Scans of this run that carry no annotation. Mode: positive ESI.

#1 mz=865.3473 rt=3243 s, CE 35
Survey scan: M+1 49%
271.1429:100 349.2010:3 378.9658:2 397.0146:4 415.3475:7 433.1374:67 519.1113:8 685.3493:5 703.1667:14 745.5546:2 847.2437:4

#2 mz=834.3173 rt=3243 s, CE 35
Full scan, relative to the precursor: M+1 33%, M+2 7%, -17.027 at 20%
309.2330:19 327.0401:10 435.0977:11 445.4134:6 453.1973:100 470.4869:10 471.1649:89 488.9263:57 599.0998:21 617.0775:12 635.2321:44 652.2560:5 802.1148:5 816.3743:12

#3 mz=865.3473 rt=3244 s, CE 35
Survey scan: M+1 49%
271.0306:100 272.1431:40 350.1623:3 379.1274:3 415.0351:3 416.1971:7 433.0885:55 434.1102:38 519.0471:11 519.8271:6 686.2929:9 703.2620:6 704.2416:29 848.3102:15

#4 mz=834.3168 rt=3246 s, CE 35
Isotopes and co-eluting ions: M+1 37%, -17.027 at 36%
271.2011:7 302.2240:8 309.2418:33 327.0981:19 435.2504:12 453.2307:67 471.0695:100 489.0534:63 599.2184:12 617.2790:24 635.0679:29 652.7087:12 790.3915:8 816.3578:7

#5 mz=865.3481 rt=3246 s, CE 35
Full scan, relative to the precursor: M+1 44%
271.0957:100 272.1374:41 350.1008:2 397.1196:4 433.0538:48 434.0615:34 519.1655:10 520.0779:5 600.2285:3 686.2592:3 703.7220:5 704.3762:13 834.0555:2 847.9147:5

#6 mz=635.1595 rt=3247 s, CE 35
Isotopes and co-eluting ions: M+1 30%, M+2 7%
255.0837:97 286.1158:2 297.1506:2 301.1031:17 387.1925:9 417.1515:3 503.0447:100 548.9903:4 616.3495:3 617.2440:3

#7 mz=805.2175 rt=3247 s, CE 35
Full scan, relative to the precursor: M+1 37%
271.0527:77 272.1762:2 433.1339:8 475.2343:3 501.0464:2 519.1161:100 520.1194:5 521.1893:3 559.3496:5 789.1109:2

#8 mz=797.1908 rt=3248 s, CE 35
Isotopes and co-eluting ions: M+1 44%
271.0694:74 433.1486:7 475.1317:3 519.0779:100 549.2208:3 651.1691:6 711.1649:6 779.1937:2

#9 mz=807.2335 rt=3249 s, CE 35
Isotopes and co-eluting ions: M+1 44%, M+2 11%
271.0996:85 272.0975:3 433.1098:10 475.2050:4 501.1327:2 519.1113:100 520.1135:5 559.1974:6 721.1689:3 789.1161:3

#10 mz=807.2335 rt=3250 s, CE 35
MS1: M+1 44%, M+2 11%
271.0421:90 272.1350:57 433.0596:5 434.0721:8 475.1129:3 476.1988:4 501.1682:2 502.2185:3 519.1317:69 520.0737:100 559.2224:6 560.2104:10 722.2261:3 790.2802:4

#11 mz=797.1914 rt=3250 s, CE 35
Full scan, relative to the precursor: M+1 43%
271.0261:77 403.1537:2 433.1341:8 475.1467:3 519.1448:100 549.1602:5 651.0879:7 711.0762:4

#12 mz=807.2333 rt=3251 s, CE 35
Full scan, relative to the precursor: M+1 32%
271.0192:83 433.1338:9 475.1794:3 501.2271:2 519.0893:100 520.0957:3 559.2531:6

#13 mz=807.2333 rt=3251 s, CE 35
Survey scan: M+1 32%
271.0735:94 272.1111:54 313.1555:2 433.0349:8 434.0640:9 475.0858:4 476.0343:3 501.1147:2 519.0903:74 520.1238:100 559.2150:5 560.2349:11 721.9113:4 790.1168:5

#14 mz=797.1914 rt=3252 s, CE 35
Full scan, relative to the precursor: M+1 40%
271.0562:72 313.1774:2 433.1268:7 475.1686:3 519.1561:100 549.1674:5 651.1085:6 710.9914:4

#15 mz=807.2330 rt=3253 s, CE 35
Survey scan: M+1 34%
271.0443:84 272.1570:56 313.2651:2 433.0775:7 434.1314:8 476.2800:2 502.1966:2 519.0959:69 520.0790:100 542.2930:2 559.1677:4 560.2126:8 721.9587:3 790.1591:3

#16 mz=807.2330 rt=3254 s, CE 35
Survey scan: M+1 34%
271.0355:100 272.0820:62 273.1153:34 433.0496:10 434.0583:6 435.0646:6 476.1918:3 519.0455:50 520.1685:88 521.1477:92 559.1420:4 560.2009:6 561.1996:6 791.2510:5

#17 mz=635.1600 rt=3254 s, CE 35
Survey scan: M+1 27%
255.0407:58 256.1235:56 271.0733:14 272.0984:14 301.0535:11 302.0916:9 387.1335:6 388.2322:10 434.2551:3 503.0777:27 504.1061:100 550.2288:3 617.4089:3 618.3260:3

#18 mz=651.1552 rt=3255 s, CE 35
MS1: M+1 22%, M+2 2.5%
271.0738:100 403.1675:2 433.1333:5 475.1449:3 519.0311:61 565.0101:6

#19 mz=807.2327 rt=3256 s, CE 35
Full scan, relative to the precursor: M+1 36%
271.0924:98 272.1191:67 273.1284:36 433.0782:6 434.1068:9 435.1503:9 476.2026:4 519.1037:45 520.1328:77 521.2224:100 560.2913:6 561.2255:9 723.2485:3 791.2573:5

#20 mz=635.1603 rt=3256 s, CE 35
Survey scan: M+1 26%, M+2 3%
255.0314:61 256.1377:56 271.1120:31 272.0808:24 297.1609:2 301.2567:13 302.2492:12 387.1158:8 388.2751:11 433.0230:4 434.0720:5 503.0932:25 504.0731:100 618.3977:5

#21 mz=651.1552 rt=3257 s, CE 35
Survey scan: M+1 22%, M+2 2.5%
271.0267:100 272.1432:90 403.1094:2 404.1375:4 433.0417:3 434.0737:6 475.0662:3 476.1196:5 501.9995:4 519.0801:35 520.1280:93 565.9870:8 633.3178:2 634.2022:6

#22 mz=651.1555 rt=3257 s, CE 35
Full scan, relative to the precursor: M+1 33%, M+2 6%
271.0618:100 403.0993:3 433.1486:5 475.1757:3 519.0378:61 565.1483:5

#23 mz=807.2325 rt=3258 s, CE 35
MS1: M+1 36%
271.0366:89 272.1332:59 273.1964:26 433.1297:7 434.0990:9 435.0793:9 477.1471:4 519.0787:47 520.0938:65 521.1677:100 560.2613:4 561.1933:10 723.0130:5 791.2202:7

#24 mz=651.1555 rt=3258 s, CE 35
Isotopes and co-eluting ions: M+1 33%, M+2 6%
271.0558:100 272.0440:74 403.1676:3 404.3573:2 433.0704:2 434.1683:7 475.3516:3 476.2033:3 502.2112:2 519.0446:36 520.0916:72 565.1611:3 566.0433:7 634.1997:3

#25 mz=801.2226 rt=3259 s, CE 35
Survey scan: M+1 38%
258.0845:2 286.1533:9 301.0778:100 765.2031:2 783.2996:7

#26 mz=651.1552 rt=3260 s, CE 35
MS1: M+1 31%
271.1295:100 272.0716:72 404.1804:2 433.2408:5 434.1911:4 476.2015:4 519.0748:33 520.1490:75 564.9739:2 566.1566:7 634.2542:5

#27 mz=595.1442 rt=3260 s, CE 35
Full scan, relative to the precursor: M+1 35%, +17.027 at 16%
287.1083:100 301.1454:42 308.9662:76 329.0301:63 365.0728:10 395.1855:36 413.2446:6 431.1123:5 449.1886:10 463.2137:12 475.0976:5 541.0411:8 559.1964:7 577.0280:39

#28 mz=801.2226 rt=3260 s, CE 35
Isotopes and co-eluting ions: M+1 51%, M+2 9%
258.0634:3 286.1438:9 301.0815:100 783.2020:7

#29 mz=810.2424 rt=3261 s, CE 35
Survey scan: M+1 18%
271.0252:87 272.1010:85 273.1219:47 274.1151:18 433.0235:5 434.1086:10 435.2480:8 436.1381:5 519.1440:25 520.1069:74 521.0785:100 522.2093:99 562.4201:6 792.3818:10

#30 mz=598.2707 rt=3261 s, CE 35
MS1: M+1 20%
230.9535:49 247.3015:13 248.8393:36 302.9358:20 320.7023:12 325.1663:16 351.1456:29 369.2440:32 370.9800:14 386.9492:77 389.0728:48 406.8107:100 424.7064:65 580.1817:12

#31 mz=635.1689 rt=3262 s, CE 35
255.0551:27 271.0650:100 301.1131:4 387.1657:3 433.1423:17 473.1770:2 503.0361:26

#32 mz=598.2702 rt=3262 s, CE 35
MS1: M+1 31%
230.9540:61 247.2530:20 249.0235:33 265.1908:20 302.9251:27 325.1615:16 351.1543:54 369.1987:45 370.8746:17 387.0128:100 389.0787:62 406.4678:50 407.1582:65 424.7937:93

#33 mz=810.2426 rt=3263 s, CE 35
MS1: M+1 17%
271.0322:95 272.1635:69 273.0468:42 274.1331:17 433.2100:6 434.1490:7 435.0268:8 436.0842:8 519.1862:16 520.0957:51 521.1312:88 522.2040:100 562.2469:9 724.1982:7

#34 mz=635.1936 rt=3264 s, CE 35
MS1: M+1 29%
255.0233:14 271.0737:100 301.0953:2 433.0485:16 473.2503:2 503.0386:12

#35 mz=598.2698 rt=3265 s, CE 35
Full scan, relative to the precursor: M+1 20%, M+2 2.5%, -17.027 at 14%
231.0809:52 247.1874:16 248.8214:40 265.1479:26 302.8401:22 351.2105:54 369.1028:49 386.4608:13 387.0708:99 388.4411:23 389.1193:58 405.0797:16 406.8336:100 424.8546:76

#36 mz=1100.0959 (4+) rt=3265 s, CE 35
1053.0995:56 1132.8557:100 1138.9800:37 1167.7416:54 1185.5613:45 1191.5453:40 1235.8167:57 1278.0736:75 1278.8552:48 1327.1348:39 1327.7916:41 1365.3492:97 1407.5680:82 1408.2050:40

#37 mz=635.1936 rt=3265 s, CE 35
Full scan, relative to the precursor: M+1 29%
255.0438:8 256.1357:8 271.0076:100 272.0287:94 388.1620:2 433.0111:11 434.1479:23 474.1945:5 504.1133:17

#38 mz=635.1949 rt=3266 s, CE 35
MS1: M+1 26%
255.0624:8 271.1234:100 433.1413:15 473.1069:2 503.1165:8

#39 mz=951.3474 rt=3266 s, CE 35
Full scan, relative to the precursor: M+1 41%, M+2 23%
271.0529:28 276.9844:4 310.2772:4 433.2368:6 519.1641:82 530.6718:3 667.1910:5 685.5084:11 703.3493:4 907.5832:3 915.7567:3 919.7916:4 932.7149:15 933.3220:100

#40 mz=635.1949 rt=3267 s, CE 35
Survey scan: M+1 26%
255.1534:6 256.1124:8 271.0457:100 272.0200:93 433.0533:11 434.0789:19 474.2636:3 503.1559:4 504.1285:11 618.3189:2

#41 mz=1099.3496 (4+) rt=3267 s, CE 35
1052.9944:50 1132.5319:46 1133.2294:50 1138.8732:38 1167.5890:36 1168.2134:46 1185.5435:50 1235.3458:48 1277.8167:37 1278.5289:67 1326.9969:24 1327.6173:32 1364.8851:100 1407.4003:54

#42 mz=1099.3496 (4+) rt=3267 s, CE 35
1053.1478:33 1072.0774:16 1132.9801:74 1138.8328:21 1167.8860:53 1185.5120:28 1191.4766:24 1226.9487:20 1235.7430:43 1277.7880:20 1278.6323:57 1327.3420:35 1365.1675:100 1407.8428:72

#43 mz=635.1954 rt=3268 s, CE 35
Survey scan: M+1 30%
255.0397:7 271.0441:100 433.0875:15 473.1675:2 502.9958:6

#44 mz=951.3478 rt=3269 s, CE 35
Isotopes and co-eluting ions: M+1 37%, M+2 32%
271.2404:23 349.3067:4 384.9505:3 451.3956:5 519.1104:71 627.1232:4 642.7620:5 666.9510:4 685.3544:12 701.3741:3 775.2255:10 907.1772:3 915.4985:3 933.1858:100

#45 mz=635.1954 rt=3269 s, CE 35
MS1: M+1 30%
255.0873:6 256.0914:7 271.0505:100 272.0933:92 433.0478:9 434.1091:22 474.1710:4 503.2946:4 504.2031:8

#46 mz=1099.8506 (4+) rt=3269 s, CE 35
1053.2239:58 1072.1686:35 1132.7480:98 1138.9705:41 1167.7916:65 1185.4989:41 1191.4863:31 1226.8696:32 1235.7852:58 1278.2827:100 1326.9949:33 1364.4381:38 1365.1075:75 1407.4940:72

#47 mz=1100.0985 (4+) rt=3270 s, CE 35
1015.5913:20 1053.2148:62 1072.2747:37 1132.9734:100 1138.9603:35 1167.9265:66 1185.6799:54 1235.3213:32 1278.1564:61 1278.8383:26 1327.1361:31 1364.6609:42 1365.3481:74 1407.9100:55

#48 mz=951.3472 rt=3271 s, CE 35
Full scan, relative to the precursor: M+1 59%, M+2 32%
271.1655:25 433.1001:7 519.2056:80 649.1717:9 685.2945:16 735.2203:5 789.4844:14 795.4416:5 914.0804:23 914.8465:5 919.0917:7 920.9391:9 932.6879:39 933.3362:100

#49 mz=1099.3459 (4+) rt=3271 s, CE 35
1015.3547:21 1052.9393:45 1072.1328:36 1132.8915:100 1138.7544:29 1167.8868:56 1185.8892:28 1191.6112:21 1226.7546:26 1235.4698:62 1278.4286:76 1327.3563:54 1364.7649:88 1407.7277:81

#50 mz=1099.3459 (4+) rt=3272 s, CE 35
1053.2017:53 1132.6604:33 1133.2993:67 1138.8994:35 1167.7908:36 1168.4255:38 1185.6580:45 1235.8162:68 1278.6410:100 1327.7611:48 1365.0258:65 1365.7424:51 1407.6763:54 1408.3401:42

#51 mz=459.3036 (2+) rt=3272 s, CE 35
177.0246:26 309.1775:23 323.0012:28 353.4371:23 367.0295:57 402.1832:51 411.1099:29 441.1547:66 446.2824:99 452.4830:25 476.5358:30 490.3642:100 520.3560:32 534.4730:41

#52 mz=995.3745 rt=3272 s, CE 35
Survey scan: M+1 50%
301.0404:4 313.3442:2 349.2599:7 367.1873:4 433.0161:11 519.1113:100 561.0568:2 747.2300:15 791.6417:4 863.3817:2 921.5535:3 959.1669:2 977.2501:12

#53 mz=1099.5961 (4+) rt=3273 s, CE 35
1053.0862:50 1072.1470:32 1132.8461:100 1138.8041:29 1167.6293:35 1168.2440:52 1185.6196:47 1226.8694:37 1235.3618:54 1277.7904:69 1326.8895:38 1364.4302:40 1365.0685:58 1407.3569:70

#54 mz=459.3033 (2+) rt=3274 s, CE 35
174.9875:25 282.9988:38 308.8300:35 367.1689:41 385.3645:22 402.3920:50 415.3655:23 423.2556:24 441.1241:100 446.3333:77 476.1173:33 490.2994:83 520.3769:48 534.2737:28

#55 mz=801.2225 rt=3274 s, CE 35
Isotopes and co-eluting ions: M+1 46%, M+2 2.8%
258.0827:3 286.0934:8 287.1562:5 301.0492:100 302.1127:61 766.3391:3 783.4268:4 784.2546:13

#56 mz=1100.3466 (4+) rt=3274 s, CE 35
1053.0538:29 1053.6687:25 1072.2126:27 1133.2430:97 1139.0190:30 1168.0820:69 1185.7476:47 1191.8118:30 1235.3875:21 1236.0490:38 1278.5452:86 1327.3995:42 1365.2125:100 1408.1176:60

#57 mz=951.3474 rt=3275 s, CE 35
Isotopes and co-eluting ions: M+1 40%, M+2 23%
271.1154:11 320.8422:14 327.1431:12 453.2823:85 495.0516:18 519.1553:35 520.0679:21 531.2006:16 597.6235:22 790.5097:16 801.1975:29 917.2219:19 935.1872:100 936.0118:14

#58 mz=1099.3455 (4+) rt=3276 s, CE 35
1015.5597:23 1053.2018:46 1072.3533:36 1132.9978:100 1138.9847:33 1168.1312:82 1185.9778:40 1191.6960:31 1235.9646:57 1278.6533:97 1327.4108:49 1365.3063:100 1407.4952:36 1408.1901:59

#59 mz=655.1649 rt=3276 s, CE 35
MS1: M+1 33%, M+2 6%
206.9777:100 271.0866:8 273.1592:6 287.0972:77 305.0136:4 329.0515:17 351.1381:19 369.1912:60 448.9622:5 522.1619:3 623.1946:4 629.8337:4 636.4305:10 637.3283:11

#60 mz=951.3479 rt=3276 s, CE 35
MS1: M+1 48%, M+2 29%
271.0732:24 375.3127:15 435.3562:23 453.2067:87 520.9663:17 579.1484:15 597.0506:34 621.3102:17 783.3495:15 791.5392:17 857.3641:17 917.2425:23 921.4802:20 935.1809:100

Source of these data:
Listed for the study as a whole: Petroselinum crispum, blank sample
Acquired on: LTQ-FT (Thermo Fisher Scientific)
Sample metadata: tissue: shoot; cultivar: Paramount; treatment: greenhouse grown, 34S labeled; organism: Petroselinum crispum
Study: LC-MS analysis of parsley
